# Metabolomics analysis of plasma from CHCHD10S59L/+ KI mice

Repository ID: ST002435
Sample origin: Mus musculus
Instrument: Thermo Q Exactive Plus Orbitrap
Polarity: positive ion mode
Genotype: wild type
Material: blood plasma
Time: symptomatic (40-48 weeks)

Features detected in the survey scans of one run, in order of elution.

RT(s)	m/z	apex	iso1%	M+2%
206	112.063	6.2e5	-	-
206	228.135	1.1e6	-	-
207	144.066	1.3e6	-	-
207	115.070	9.2e5	-	-
207	339.142	2.0e6	13	-
207	229.102	6.4e5	-	-
208	469.205	6.5e5	-	-
208	357.153	3.3e6	16	-
209	254.095	1.8e6	19	-
209	289.140	7.3e5	16	-
209	272.150	6.6e5	-	-
211	342.162	1.1e6	-	-
211	300.193	1.5e6	-	-
213	114.079	1.7e6	-	-
213	225.110	1.2e6	11	-
213	242.114	1.4e6	-	-
213	114.098	5.3e5	-	-
214	114.034	6.9e5	-	-
214	88.076	1.4e6	-	-
214	106.087	1.6e6	6	-
214	114.054	1.6e6	-	-
214	114.035	7.8e5	-	-
215	83.061	1.6e6	-	-
216	182.049	7.4e5	-	-
217	243.135	1.2e6	-	-
217	330.167	6.8e5	-	-
218	355.173	1.4e6	-	-
218	86.072	6.4e5	-	-
218	364.122	5.7e5	-	-
219	115.064	3.3e6	-	-
220	114.054	2.2e6	-	-
220	114.035	9.5e5	-	-
221	253.129	1.1e6	14	9
222	298.187	8.3e5	19	-
222	273.145	6.0e5	24	-
223	321.218	7.8e5	-	-
223	476.308	3.1e6	24	-
223	203.980	6.4e5	-	-
224	114.035	8.3e5	-	-
225	114.099	7.5e5	-	-
